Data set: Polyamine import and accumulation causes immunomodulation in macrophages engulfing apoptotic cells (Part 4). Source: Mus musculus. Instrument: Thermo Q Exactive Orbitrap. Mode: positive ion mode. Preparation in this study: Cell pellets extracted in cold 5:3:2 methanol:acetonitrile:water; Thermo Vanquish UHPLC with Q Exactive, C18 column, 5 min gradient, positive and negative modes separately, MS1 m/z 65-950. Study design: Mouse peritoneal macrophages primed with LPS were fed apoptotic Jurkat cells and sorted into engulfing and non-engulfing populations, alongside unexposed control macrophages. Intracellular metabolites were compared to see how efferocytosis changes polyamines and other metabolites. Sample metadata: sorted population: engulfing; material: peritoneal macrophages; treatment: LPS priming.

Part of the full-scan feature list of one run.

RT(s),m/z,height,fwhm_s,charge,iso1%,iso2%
145,125.084,4.7e4,24,-,-,-
145,124.083,4.3e4,1,-,-,-
145,86.037,3.8e4,8,-,-,-
145,99.075,3.7e4,9,-,-,-
145,82.066,2.9e4,5,-,-,-
145,99.052,2.6e4,9,-,-,-
145,66.035,2.3e4,3,-,-,-
145,223.063,1.9e4,3,-,-,-
145,87.092,1.2e5,19,-,-,-
145,138.102,5.8e4,14,-,-,-
145,526.291,2.0e4,6,-,-,-
145,167.129,2.0e4,3,-,-,-
145,114.103,1.9e4,7,-,-,-
146,74.097,1.4e6,3,-,-,-
147,140.076,5.3e4,6,-,-,-
147,92.035,4.7e4,1,-,-,-
147,100.069,1.9e4,11,-,-,-
147,228.232,6.5e4,2,-,-,-
149,378.320,1.7e5,2,1,24,-
149,254.247,6.5e5,2,1,16,-
149,110.522,1.9e4,10,-,-,-
150,74.097,1.0e6,3,-,-,-
151,422.288,1.9e4,2,-,-,-
151,101.071,1.1e6,3,-,-,-
151,113.076,3.6e4,4,-,-,-
151,502.291,8.1e4,5,1,34,-
151,326.377,2.3e4,11,-,-,-
151,600.466,2.0e4,2,-,-,-
152,536.164,6.4e4,7,1,41,28
152,259.205,2.6e4,2,-,-,-
152,280.263,4.6e5,3,1,19,-
152,263.236,2.3e4,2,-,-,-
152,556.440,1.8e4,2,-,-,-
152,74.097,1.2e6,7,-,-,-
152,468.388,2.8e4,2,-,-,-
152,512.414,2.7e4,2,-,-,-
152,482.322,2.4e4,17,-,-,-
152,747.606,1.9e4,11,-,-,-
152,124.094,1.8e4,3,-,-,-
153,424.362,2.3e4,3,-,-,-
154,336.325,4.3e4,3,1,29,-
154,242.247,4.3e4,3,-,-,-
154,380.336,3.0e4,2,-,-,-
154,760.580,2.2e4,12,-,-,-
154,336.310,4.8e4,2,-,-,-
154,319.283,2.5e4,1,-,-,-
154,364.341,2.0e4,3,-,-,-
154,131.533,3.9e4,28,-,-,-
154,124.083,3.8e4,4,-,-,-
155,71.061,1.2e6,5,-,-,-
155,117.066,6.2e5,4,-,-,-
155,68.050,4.3e5,5,-,-,-
155,113.067,5.0e4,3,-,-,-
156,72.045,5.1e5,5,-,-,-
156,352.320,1.0e5,3,1,22,-
156,86.037,3.9e4,4,-,-,-
156,397.377,2.9e4,3,-,-,-
156,785.584,2.5e4,10,1,61,-
156,146.980,3.4e5,1,-,-,-
156,703.573,1.2e5,30,1,44,-
156,82.066,3.1e4,4,-,-,-
156,80.050,2.2e5,3,-,-,-
156,98.060,5.1e4,3,-,-,-
156,762.598,3.2e4,17,1,59,-
156,85.038,2.6e4,4,-,-,-
157,86.037,3.3e4,10,-,-,-
158,268.263,1.7e5,2,1,20,-
158,76.040,6.7e5,3,-,-,-
159,124.092,3.8e4,2,-,-,-
159,117.066,6.1e5,3,-,-,-
159,81.048,5.1e4,9,-,-,-
160,371.100,6.6e4,2,1,31,18
160,582.206,5.6e4,3,1,43,31
160,519.137,2.1e4,2,-,-,-
160,554.174,3.5e5,2,1,50,34
160,537.147,2.2e4,2,-,-,-
160,223.063,2.1e4,3,-,-,-
161,269.099,6.2e4,3,-,-,-
161,71.061,1.4e6,6,-,-,-
161,74.097,9.6e5,5,-,-,-
161,72.045,5.0e5,3,-,-,-
161,74.061,3.6e5,17,-,-,-
161,223.988,1.2e5,41,-,-,-
161,100.076,7.6e4,17,-,-,-
161,113.067,5.1e4,3,-,-,-
161,124.083,4.8e4,11,-,-,-
161,132.055,3.2e4,4,-,-,-
161,69.054,2.9e4,5,-,-,-
161,110.522,2.5e4,2,-,-,-
161,811.665,2.4e4,27,-,-,-
161,706.535,2.0e4,7,-,-,-
161,83.072,1.9e4,4,-,-,-
162,113.067,4.1e4,8,-,-,-
162,117.066,5.3e5,3,-,-,-
162,450.377,4.7e5,2,1,26,4
162,72.045,4.5e5,2,-,-,-
162,478.409,5.3e4,2,1,37,-
162,140.076,5.3e4,19,-,-,-
162,433.351,3.8e4,2,1,24,-
162,733.554,2.8e4,24,-,-,-
162,124.094,2.0e4,11,-,-,-
163,83.058,2.4e5,3,-,-,-
163,82.053,9.1e4,10,-,-,-
164,74.097,7.2e5,5,-,-,-
166,125.082,2.1e5,5,-,-,-
166,113.068,2.5e4,3,-,-,-
166,100.060,7.9e4,4,-,-,-
166,124.083,4.5e4,3,-,-,-
166,117.066,4.8e5,3,-,-,-
166,72.045,4.2e5,4,-,-,-
167,125.082,2.5e5,1,-,-,-
167,256.263,1.5e5,2,1,18,-
167,86.037,3.1e4,7,-,-,-
167,112.018,2.3e4,5,-,-,-
168,113.067,3.0e4,7,-,-,-
168,100.059,7.1e4,1,-,-,-
169,563.550,7.4e4,2,1,45,-
169,265.252,5.6e4,2,-,-,-
169,336.325,4.9e4,2,-,-,-
169,136.062,4.3e4,24,-,-,-
169,111.020,4.0e4,4,-,-,-
169,369.350,3.4e4,2,-,-,-
169,70.569,2.1e4,3,-,-,-
169,834.597,2.0e4,5,-,-,-
169,247.241,1.8e4,2,-,-,-
169,95.061,5.4e5,4,-,-,-
169,82.066,2.5e4,7,-,-,-
169,72.045,6.2e5,5,-,-,-
170,113.067,3.9e4,3,-,-,-
170,127.061,2.0e4,4,-,-,-
171,74.097,8.0e5,12,-,-,-
171,125.082,3.0e5,27,-,-,-
172,496.338,8.2e4,15,-,-,-
172,732.552,5.2e4,32,-,-,-
172,81.042,3.2e4,2,-,-,-
172,71.061,1.1e6,2,-,-,-
172,124.082,4.3e4,5,-,-,-
172,83.082,2.6e4,4,-,-,-
173,226.179,4.9e4,2,-,-,-
173,354.335,2.5e4,2,-,-,-
173,76.040,1.2e6,6,-,-,-
173,82.049,4.9e5,10,-,-,-
173,83.058,2.8e5,3,-,-,-
173,100.060,1.4e5,3,-,-,-
173,82.053,1.3e5,5,-,-,-
173,100.076,6.7e4,11,-,-,-
173,113.067,5.3e4,3,-,-,-
173,84.067,3.1e4,3,-,-,-
173,126.085,2.0e4,16,-,-,-
173,119.053,1.9e4,11,-,-,-
175,74.061,5.5e5,7,-,-,-
175,100.027,1.8e4,9,-,-,-
175,117.066,8.3e5,13,-,-,-
175,95.061,7.2e5,5,-,-,-
175,68.050,4.8e5,4,-,-,-
175,86.037,4.4e4,6,-,-,-
176,100.076,9.1e4,3,-,-,-
176,114.079,1.8e4,7,-,-,-
176,270.278,6.1e4,3,-,-,-
177,105.043,2.5e5,4,-,-,-
177,85.061,1.8e4,5,-,-,-
177,228.195,7.7e4,8,-,-,-
177,102.067,5.5e4,2,-,-,-
177,450.377,4.2e4,2,-,-,-
177,455.333,3.7e4,1,-,-,-
177,244.190,3.4e4,3,-,-,-
177,119.082,2.2e4,4,-,-,-
177,127.106,2.0e4,6,-,-,-
178,83.058,2.9e5,8,-,-,-
178,163.097,1.3e6,8,-,-,-
178,132.055,3.7e4,6,-,-,-
178,174.077,2.2e4,5,-,-,-
178,162.066,2.1e4,9,-,-,-
178,106.040,2.0e4,7,-,-,-
178,187.097,1.8e4,7,-,-,-
178,100.076,6.9e4,2,-,-,-
179,100.060,1.6e5,7,-,-,-
179,140.076,5.7e4,8,-,-,-
179,179.084,2.0e4,2,-,-,-
179,522.435,1.3e6,2,1,28,6
179,550.466,6.5e4,2,1,39,-
179,505.408,5.4e4,3,-,-,-
179,272.257,2.5e4,5,-,-,-
179,391.283,2.4e4,5,-,-,-
179,768.550,2.3e4,9,-,-,-
180,74.061,4.4e5,3,-,-,-
180,140.077,4.6e4,4,-,-,-
180,86.037,4.0e4,3,-,-,-
180,527.390,3.1e4,2,-,-,-
180,240.180,2.8e4,3,-,-,-
180,73.064,2.4e4,3,-,-,-
180,785.585,2.3e4,8,-,-,-
181,179.129,1.9e4,4,-,-,-
181,83.056,8.9e4,1,-,-,-
181,124.083,7.3e4,6,-,-,-
181,83.074,2.5e4,3,-,-,-
181,124.059,2.1e4,8,-,-,-
182,384.346,3.3e4,4,-,-,-
182,760.579,2.3e4,6,-,-,-
182,296.294,2.8e4,2,-,-,-
